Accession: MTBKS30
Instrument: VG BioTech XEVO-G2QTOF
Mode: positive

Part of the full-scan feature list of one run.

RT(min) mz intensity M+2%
2.70 267.155 5.6e2 -
2.70 165.052 4.2e2 -
2.70 448.200 6.3e2 -
2.70 736.153 5.2e2 -
2.70 323.054 3.6e2 -
2.71 735.153 3.4e2 -
2.71 165.055 4.9e2 -
2.72 287.113 4.7e2 -
2.72 747.149 5.4e2 -
2.72 449.196 4.2e2 -
2.72 808.128 4.0e2 -
2.72 723.184 3.6e2 -
2.72 147.045 6.2e2 -
2.72 516.128 5.4e2 -
2.72 803.119 4.8e2 -
2.72 248.128 3.5e2 -
2.72 691.170 4.4e2 -
2.73 706.176 5.3e2 -
2.73 708.176 6.3e2 -
2.73 723.175 3.8e2 -
2.73 169.977 3.6e2 -
2.73 726.228 6.3e2 -
2.74 111.021 4.6e2 -
2.74 808.139 3.6e2 -
2.74 110.020 5.5e2 -
2.74 762.095 3.8e2 -
2.74 762.124 5.4e2 -
2.74 803.163 3.8e2 -
2.74 726.245 3.7e2 -
2.74 619.253 3.5e2 -
2.75 747.168 7.0e2 -
2.75 736.158 5.5e2 -
2.75 128.953 4.2e2 -
2.75 708.195 8.0e2 -
2.75 711.224 4.2e2 -
2.75 728.212 4.0e2 -
2.75 448.191 6.0e2 -
2.75 804.140 4.8e2 -
2.75 736.147 3.9e2 -
2.75 708.167 3.7e2 -
2.76 803.153 6.7e2 -
2.76 735.158 3.8e2 -
2.76 289.112 3.6e2 -
2.76 518.139 7.6e2 -
2.76 724.197 4.1e2 -
2.76 736.160 7.0e2 -
2.76 735.657 4.4e2 -
2.76 175.061 3.7e2 -
2.77 726.233 7.0e2 -
2.77 736.648 4.7e2 -
2.77 447.116 4.1e2 -
2.77 809.104 3.5e2 -
2.77 1417.386 6.3e2 -
2.77 381.557 3.4e2 -
2.77 692.208 7.9e2 -
2.77 706.164 3.4e2 -
2.77 705.181 6.2e2 -
2.77 762.110 6.2e2 -
2.77 403.578 3.7e2 -
2.78 661.181 4.7e2 -
2.78 128.951 3.7e2 -
2.78 499.135 4.6e2 -
2.78 265.164 3.7e2 -
2.78 705.157 6.6e2 -
2.78 158.000 3.3e2 -
2.78 181.049 3.4e2 -
2.79 763.116 3.7e2 -
2.79 913.302 7.3e2 -
2.79 345.132 6.9e2 -
2.79 661.173 5.4e2 -
2.79 706.179 3.5e2 -
2.79 146.059 6.2e2 -
2.79 327.123 4.5e2 -
2.79 803.128 3.4e2 -
2.80 727.208 6.4e2 -
2.80 315.126 3.8e2 -
2.80 736.167 3.5e2 -
2.80 162.054 3.5e2 -
2.80 803.156 4.9e2 -
2.80 181.053 3.9e2 -
2.80 808.105 3.5e2 -
2.80 660.191 5.0e2 -
2.80 721.252 3.9e2 -
2.80 351.142 3.8e2 -
2.80 658.155 6.0e2 -
2.80 159.094 3.8e2 -
2.80 162.057 3.4e2 -
2.80 565.237 5.3e2 -
2.81 487.132 5.1e2 -
2.81 565.227 3.9e2 -
2.81 169.976 3.7e2 -
2.81 146.061 6.2e2 -
2.81 295.059 4.9e2 -
2.81 914.307 4.2e2 -
2.81 911.273 3.9e2 -
2.82 911.251 4.4e2 -
2.82 413.142 4.0e2 -
2.82 181.050 3.4e2 -
2.82 565.237 6.2e2 -
2.82 692.183 9.0e2 -
2.83 565.249 7.8e2 -
2.83 206.098 6.1e2 -
2.83 726.228 5.5e2 -
2.83 162.054 3.5e2 -
2.83 914.291 4.6e2 -
2.83 337.088 4.5e2 -
2.83 344.118 5.1e2 -
2.83 345.137 4.3e2 -
2.83 182.985 4.0e2 -
2.83 327.123 3.9e2 -
2.84 708.169 6.9e2 -
2.84 402.565 3.8e2 -
2.84 501.143 3.5e2 -
2.84 517.123 9.4e2 -
2.84 137.060 4.5e2 -
2.84 693.174 3.6e2 -
2.84 273.060 7.2e2 -
2.84 516.132 5.1e2 -
2.84 157.050 3.5e2 -
2.84 735.667 4.8e2 -
2.84 454.173 5.7e2 -
2.85 1418.367 8.1e2 -
2.85 345.133 5.0e2 -
2.85 341.091 4.6e2 -
2.85 747.176 3.9e2 -
2.85 1415.400 5.7e2 -
2.85 712.200 5.1e2 -
2.85 158.006 3.3e2 -
2.85 518.137 6.1e2 -
2.85 382.061 5.3e2 -
2.85 190.088 4.7e2 -
2.85 762.118 3.7e2 -
2.85 341.085 8.4e2 -
2.85 1419.391 7.6e2 -
2.85 723.181 4.4e2 -
2.85 1413.352 4.0e2 -
2.85 313.072 3.7e2 -
2.86 735.657 7.1e2 -
2.86 1090.763 4.1e2 -
2.86 448.116 3.6e2 -
2.86 337.093 8.1e2 -
2.86 279.170 5.4e2 -
2.86 727.224 4.2e2 -
2.86 1444.848 3.7e2 -
2.86 344.112 6.3e2 -
2.86 712.208 5.3e2 -
2.86 658.161 4.0e2 -
2.86 1088.742 3.9e2 -
2.86 706.190 3.8e2 -
2.86 535.145 4.7e2 -
2.86 341.069 8.2e2 -
2.86 356.104 4.5e2 -
2.86 689.175 3.6e2 -
2.87 726.226 8.2e2 -
2.87 1416.408 5.3e2 -
2.87 273.063 4.5e2 -
2.87 736.677 4.2e2 -
2.87 1413.387 3.8e2 -
2.87 499.125 8.0e2 -
2.87 513.108 3.7e2 -
2.87 735.148 7.8e2 -
2.87 659.164 5.5e2 -
2.87 736.147 7.6e2 -
2.87 469.120 5.7e2 -
2.87 1089.775 4.4e2 -
2.87 660.188 3.9e2 -
2.87 182.984 3.6e2 -
2.87 1416.380 9.7e2 -
2.87 243.143 8.4e2 -
2.87 689.166 4.6e2 -
2.87 190.084 4.1e2 -
2.88 344.115 5.4e2 -
2.88 382.067 4.6e2 -
2.88 344.108 4.1e2 -
2.88 723.192 5.9e2 -
2.88 337.091 5.3e2 -
2.88 1419.403 7.7e2 -
2.88 163.076 5.7e2 -
2.88 736.646 5.7e2 -
2.89 243.138 5.6e2 -
2.89 1419.373 8.8e2 -
2.89 1416.408 4.9e2 -
2.89 705.195 4.7e2 -
2.89 734.646 4.1e2 -
2.89 248.126 3.4e2 -
2.89 1416.349 4.3e2 -
2.89 950.322 4.0e2 -
2.89 693.214 8.5e2 -
2.89 190.087 5.4e2 -
2.89 706.163 5.3e2 -
2.89 185.164 4.9e2 -
2.89 341.066 4.6e2 -
2.89 224.129 6.6e2 -
2.89 735.648 5.1e2 -
2.89 1413.365 4.3e2 -
2.89 448.119 4.2e2 -
2.89 518.149 3.5e2 -
2.89 124.075 3.4e2 -
2.90 706.189 5.0e2 -
2.90 747.171 4.2e2 -
2.90 658.152 3.9e2 -
2.90 488.124 4.4e2 -
2.90 1090.266 4.4e2 -
2.90 694.192 3.4e2 -
2.90 747.144 6.9e2 -
2.90 1088.748 3.3e2 -
2.90 594.257 6.2e2 -
2.90 1416.384 5.1e2 -
2.90 488.129 4.6e2 -
2.90 737.160 3.8e2 -
2.90 182.987 3.4e2 -
2.91 706.174 6.8e2 -
2.91 1415.329 4.3e2 -
2.91 689.180 4.1e2 -
2.91 531.119 4.2e2 -
2.91 158.006 4.0e2 -
2.91 1415.411 3.8e2 -
2.91 517.143 8.9e2 -
2.91 142.089 6.7e2 -
2.91 594.269 4.7e2 -
2.91 465.120 3.7e2 -
2.91 280.120 7.3e2 -
2.91 487.135 7.0e2 -
2.92 177.060 3.5e2 -
2.92 1419.377 3.4e2 -
2.92 594.260 5.7e2 -
2.92 177.054 5.7e2 -
2.92 339.048 3.8e2 -
2.92 708.174 6.9e2 -
2.92 660.192 3.5e2 -
2.92 711.220 7.6e2 -
2.93 774.228 6.2e2 -
2.93 499.120 4.1e2 -
2.93 736.166 3.6e2 -
2.93 721.172 3.4e2 -
2.93 706.160 4.3e2 -
2.94 516.123 6.5e2 -
2.94 466.118 6.1e2 -
2.94 1417.362 3.8e2 -
2.94 355.097 5.3e2 -
2.94 774.217 7.2e2 -
2.94 158.004 4.8e2 -
2.95 303.053 4.0e2 -
2.95 487.118 4.2e2 -
2.95 110.020 5.9e2 -
2.95 407.132 4.1e2 -
2.95 692.196 9.6e2 -
2.95 726.228 4.7e2 -
2.95 354.101 3.4e2 -
2.95 711.210 4.8e2 -
2.95 354.088 4.2e2 -
2.96 165.091 5.4e2 -
2.96 723.169 3.7e2 -
2.96 209.045 4.5e2 -
2.96 157.049 4.5e2 -
2.96 319.082 3.3e2 -
2.97 705.169 8.8e2 -
2.97 327.106 7.0e2 -
2.97 356.107 6.0e2 -
2.97 596.180 3.7e2 -
2.97 179.034 7.0e2 -
2.97 135.044 6.0e2 -
2.97 393.057 5.4e2 -
2.97 449.041 4.8e2 -
2.97 396.128 5.1e2 -
2.97 354.093 6.7e2 -
2.97 139.039 5.3e2 -
2.97 291.087 5.0e2 -
2.97 370.089 4.9e2 -
2.98 693.208 3.5e2 -
2.98 273.076 3.5e2 -
2.98 705.159 7.1e2 -
2.98 341.136 5.7e2 -
2.98 182.986 4.0e2 -
2.98 205.122 3.8e2 -
2.99 158.001 5.5e2 -
2.99 128.951 3.5e2 -
2.99 577.157 5.2e2 -
3.00 628.165 8.5e2 -
3.00 265.154 4.3e2 -
3.00 708.200 3.7e2 -
3.00 594.256 8.4e2 -
3.00 323.125 3.5e2 -
3.01 158.003 6.4e2 -
3.01 614.180 5.3e2 -
3.01 708.182 4.0e2 -
3.01 295.062 4.8e2 -
3.01 186.956 4.2e2 -
3.02 708.202 3.4e2 -
3.02 447.110 4.2e2 -
3.02 705.174 4.2e2 -
3.02 517.131 8.9e2 -
3.03 708.190 3.8e2 -
3.03 130.159 5.5e2 -
3.03 130.966 5.1e2 -
3.03 347.127 9.2e2 -
3.03 149.074 5.0e2 -
3.03 365.133 4.3e2 -
3.03 711.202 4.2e2 -
3.03 182.984 4.1e2 -
3.03 365.139 6.5e2 -
3.03 515.107 4.0e2 -
3.04 447.115 5.0e2 -
3.04 627.149 4.3e2 -
3.04 515.128 5.8e2 -
3.04 693.200 4.7e2 -
3.04 443.231 5.1e2 -
3.04 318.154 4.7e2 -
3.04 197.080 3.9e2 -
3.04 454.018 4.2e2 -
3.05 762.109 6.8e2 -
3.05 561.105 5.4e2 -
3.05 1063.301 3.6e2 -
3.06 543.130 4.7e2 -
3.06 461.224 5.9e2 -
3.06 191.055 4.8e2 -
3.06 601.081 4.3e2 -
3.06 1087.249 4.1e2 -
3.06 543.138 5.1e2 -
3.06 191.073 4.9e2 -
3.06 395.066 4.6e2 -
3.06 395.057 8.5e2 -
3.06 551.123 6.2e2 -
3.06 176.151 4.5e2 -
3.06 133.099 3.7e2 -
3.07 561.112 7.8e2 -
3.07 145.065 6.6e2 -
3.07 1116.232 3.7e2 -
3.07 191.143 6.9e2 -
3.07 358.109 5.5e2 -
3.07 354.084 4.6e2 -
3.07 708.192 6.0e2 -
3.07 395.050 4.1e2 -
3.07 527.220 3.6e2 -
3.07 1117.242 5.0e2 -
3.07 914.218 4.7e2 -
3.07 377.083 4.5e2 -
3.07 401.162 4.3e2 -
3.07 1115.203 4.1e2 -
3.07 353.197 7.3e2 -
3.08 173.132 7.1e2 -
3.08 735.655 4.0e2 -
3.08 558.119 8.4e2 -
3.08 499.131 6.1e2 -
3.08 176.155 3.6e2 -
3.08 913.702 8.3e2 -
3.08 1118.215 8.0e2 -
3.08 135.044 6.2e2 -
3.08 731.170 3.5e2 -
3.08 545.239 4.6e2 -
3.09 913.202 9.7e2 -
3.09 737.159 8.0e2 -
3.09 735.155 5.8e2 -
3.09 338.097 4.3e2 -
3.10 323.054 5.6e2 -
3.10 270.005 4.7e2 -
3.10 1063.292 4.4e2 -
3.10 1061.273 4.3e2 -
3.10 551.122 3.6e2 -
3.10 558.614 9.2e2 -
3.10 914.207 4.4e2 -
3.10 601.087 6.3e2 -
3.10 708.193 6.2e2 -
3.10 543.135 6.7e2 -
3.10 358.119 3.6e2 -
3.10 179.034 8.7e2 -
3.11 461.232 6.2e2 -
3.11 728.679 4.4e2 -
3.11 355.064 5.2e2 -
3.11 731.179 3.9e2 -
3.11 913.712 7.5e2 -
3.11 395.064 6.3e2 -
3.11 1118.208 6.0e2 -
3.11 728.175 5.6e2 -
3.11 551.127 3.8e2 -
3.11 1087.254 5.1e2 -
3.11 543.638 4.4e2 -
3.11 709.212 7.1e2 -
3.11 728.662 5.3e2 -
3.11 358.107 3.9e2 -
3.12 561.611 3.7e2 -
3.12 523.724 5.1e2 -
3.12 219.151 7.0e2 -
3.12 171.101 7.0e2 -
3.12 691.186 3.7e2 -
3.12 1063.280 3.4e2 23
3.12 153.092 3.4e2 -
3.12 728.165 6.0e2 -
3.12 710.196 5.2e2 -
3.12 371.112 4.4e2 -
3.12 762.116 4.8e2 -
3.12 747.158 4.6e2 -
3.12 270.009 3.6e2 -
3.13 354.093 7.6e2 -
3.13 219.148 6.7e2 -
3.13 913.700 4.1e2 -
3.13 517.145 3.9e2 -
3.13 153.090 3.5e2 -
3.13 461.226 6.6e2 -
3.15 344.135 8.3e2 -
